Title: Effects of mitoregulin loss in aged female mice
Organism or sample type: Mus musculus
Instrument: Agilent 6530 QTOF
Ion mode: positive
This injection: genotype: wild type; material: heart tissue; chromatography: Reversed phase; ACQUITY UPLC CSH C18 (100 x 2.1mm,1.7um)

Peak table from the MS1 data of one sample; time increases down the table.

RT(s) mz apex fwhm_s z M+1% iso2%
228 536.101 2.1e3 4 - - -
229 356.350 6.0e3 35 - - -
229 212.200 6.0e3 7 - - -
229 395.361 2.7e3 4 - - -
229 525.689 2.6e3 33 - - -
229 541.050 2.3e3 6 - - -
229 582.875 1.9e3 33 - - -
229 437.692 1.9e3 24 - - -
229 455.456 1.7e4 6 1 31 7
229 282.279 1.6e4 6 - - -
229 700.406 9.3e3 7 1 44 -
229 228.195 7.6e3 10 1 19 -
229 392.294 5.9e3 6 1 29 -
229 317.144 2.6e3 9 - - -
229 770.484 2.5e3 9 1 63 -
229 611.635 2.3e3 46 - - -
229 427.422 2.3e3 6 - - -
229 225.208 2.0e3 10 - - -
230 336.325 2.6e4 7 - - -
230 634.758 9.1e3 93 - - -
230 476.333 6.2e3 5 - - -
230 729.647 3.0e3 5 1 67 -
230 434.275 2.0e3 9 - - -
231 360.343 3.2e3 6 - - -
231 611.386 2.2e3 49 - - -
231 620.411 1.8e3 36 - - -
232 263.179 4.3e3 4 - - -
232 805.971 3.1e3 7 2 102 -
232 649.431 2.6e3 42 3 62 -
232 505.335 2.6e3 6 - - -
232 394.289 2.5e3 9 - - -
232 338.329 2.1e3 6 - - -
232 133.070 2.0e3 4 - - -
232 554.707 2.0e3 45 - - -
232 536.108 1.9e3 24 - - -
232 537.648 1.9e3 6 3 114 -
232 428.369 2.5e3 8 - - -
232 564.368 2.1e3 22 - - -
232 636.419 2.0e3 6 - - -
232 535.854 2.0e3 43 - - -
233 331.284 2.2e4 4 1 21 -
233 683.544 1.5e4 4 1 40 14
233 951.130 3.2e3 30 2 103 -
233 537.653 2.0e3 7 - - -
233 238.099 1.9e3 36 - - -
233 787.522 1.8e3 33 2 70 -
234 353.267 1.9e4 4 1 22 -
234 348.310 1.0e4 4 - - -
234 313.273 3.9e3 4 - - -
234 467.335 3.8e3 5 1 30 -
234 366.333 2.9e3 6 - - -
234 691.528 2.8e3 4 1 51 -
234 388.319 2.5e3 6 - - -
234 814.500 2.1e3 85 - - -
234 714.468 2.1e3 8 - - -
234 485.353 2.0e3 8 - - -
234 140.069 1.8e3 5 - - -
234 531.276 2.2e4 14 1 36 -
234 437.194 1.5e4 8 1 27 -
234 725.466 3.8e3 54 - - -
234 363.256 2.6e3 17 - - -
234 517.338 2.1e3 22 - - -
235 729.151 6.5e3 30 3 69 -
235 415.339 3.5e3 5 - - -
235 576.358 2.7e3 6 - - -
235 488.304 2.6e3 16 1 45 -
235 1149.734 2.3e3 12 2 130 -
235 541.039 2.2e3 3 - - -
235 533.294 1.9e3 11 - - -
236 538.386 1.2e4 6 1 34 -
236 422.397 4.5e3 4 - - -
236 380.351 3.6e3 6 - - -
236 576.125 3.5e3 20 - - -
236 437.328 3.4e3 4 - - -
236 330.336 3.1e3 188 - - -
236 547.616 2.4e3 35 - - -
236 460.697 2.1e3 32 - - -
236 402.336 2.1e3 6 - - -
236 752.484 1.9e3 12 - - -
237 575.372 6.3e3 24 - - -
237 553.256 6.2e3 9 1 38 -
237 358.367 4.3e3 64 - - -
237 587.374 4.0e3 39 3 102 -
237 405.278 3.8e3 17 - - -
237 942.581 2.5e3 5 1 46 -
237 240.151 1.9e3 26 - - -
237 504.388 1.3e4 6 - - -
237 766.827 7.3e3 21 3 123 -
237 525.359 4.6e3 5 - - -
237 546.864 4.6e3 33 - - -
237 505.380 4.0e3 4 - - -
237 880.556 3.1e3 50 2 96 -
237 643.756 2.6e3 43 3 125 -
237 472.303 2.2e3 5 - - -
238 547.114 6.6e3 36 - - -
238 728.816 5.0e3 32 1 49 -
238 686.455 2.5e3 10 3 93 -
238 515.337 2.2e3 13 2 69 -
239 575.623 8.3e3 18 - - -
239 575.874 6.8e3 16 - - -
239 649.399 5.3e3 3 - - -
239 460.273 3.3e3 4 - - -
239 650.065 1.8e3 3 - - -
239 308.295 1.9e4 4 1 21 -
239 554.176 4.6e3 4 1 56 45
239 549.352 4.2e3 46 1 45 -
239 261.131 2.4e3 5 - - -
239 385.274 2.3e3 37 - - -
239 553.364 2.3e3 6 - - -
239 371.101 2.2e3 4 - - -
239 555.370 2.1e3 30 - - -
239 437.895 1.9e3 38 - - -
239 768.164 1.9e3 23 - - -
240 256.226 1.2e4 4 - - -
240 476.321 6.8e3 29 - - -
240 460.901 2.4e3 16 - - -
240 549.845 1.9e3 43 2 101 -
241 588.043 3.9e3 45 - - -
241 405.781 1.8e3 11 - - -
241 430.364 7.6e3 6 - - -
241 392.334 7.0e3 5 1 27 -
241 445.394 6.4e3 6 - - -
241 629.508 6.4e3 4 1 40 -
241 109.101 5.5e3 4 - - -
241 822.514 4.7e3 6 - - -
241 406.296 4.1e3 5 1 30 -
241 417.368 4.1e3 5 - - -
241 444.379 3.4e3 5 - - -
241 192.147 2.7e3 4 - - -
241 113.107 2.0e3 53 - - -
241 111.082 2.0e3 4 - - -
242 211.170 2.8e4 4 1 16 -
242 459.415 2.2e4 4 1 30 7
242 193.158 1.9e4 4 1 17 -
242 208.169 1.8e4 4 - - -
242 777.653 1.5e4 4 1 50 15
242 209.159 1.4e4 4 - - -
242 175.148 1.4e4 4 1 16 -
242 386.327 1.3e4 4 1 23 -
242 198.185 1.1e4 4 1 20 -
242 191.143 1.0e4 4 - - -
242 368.316 9.3e3 4 1 24 -
242 173.132 9.2e3 4 1 17 -
242 486.435 5.9e3 4 - - -
242 221.111 5.0e3 72 - - -
242 210.179 4.6e3 4 - - -
242 823.534 4.2e3 17 - - -
242 402.324 4.0e3 4 - - -
242 485.328 4.0e3 4 - - -
242 242.176 3.0e3 4 - - -
242 107.085 2.5e3 4 - - -
242 800.523 2.3e3 4 1 50 -
242 149.132 2.2e3 3 - - -
242 181.159 2.2e3 4 - - -
242 427.281 2.0e3 14 - - -
242 476.433 1.9e3 5 - - -
242 147.117 1.9e3 3 - - -
242 243.183 1.9e3 40 - - -
243 588.440 6.7e3 3 1 34 -
243 333.236 6.6e3 7 1 21 -
243 602.461 4.0e3 3 - - -
243 460.278 2.7e3 4 - - -
243 505.372 2.3e3 4 - - -
243 644.424 2.3e3 51 - - -
243 286.239 1.9e3 5 - - -
244 710.779 2.5e4 7 3 71 -
244 521.291 2.0e4 4 1 30 -
244 466.425 2.0e4 5 1 33 9
244 533.086 8.9e3 7 2 86 -
244 724.968 3.4e3 58 - - -
244 441.789 3.3e3 37 2 65 -
244 495.331 2.3e3 6 - - -
244 714.382 2.2e3 3 - - -
244 262.148 2.2e3 3 - - -
244 539.300 2.0e3 4 - - -
244 523.308 1.5e4 5 - - -
244 533.336 1.2e4 7 2 34 -
244 1065.162 7.1e3 7 2 122 -
244 384.322 3.4e3 4 - - -
244 618.162 2.6e3 26 - - -
245 609.274 1.7e4 4 1 34 -
245 1050.655 1.5e4 7 1 65 22
245 665.336 9.9e3 4 1 38 -
245 1072.636 8.3e3 4 1 67 24
245 738.431 6.7e3 4 - - -
245 389.255 2.0e3 6 - - -
245 611.886 2.0e3 26 - - -
245 488.305 1.9e3 4 - - -
246 553.212 1.6e4 4 1 29 -
246 687.319 1.5e4 4 1 42 11
246 981.474 5.1e3 4 1 56 -
246 967.457 5.0e3 4 1 59 -
246 703.292 4.3e3 4 - - -
246 764.442 4.3e3 4 1 59 -
246 739.449 3.8e3 3 - - -
246 617.911 2.9e3 23 - - -
246 687.447 2.4e3 32 3 66 -
246 724.412 2.3e3 5 - - -
246 889.544 2.0e3 3 - - -
246 780.472 1.9e3 4 - - -
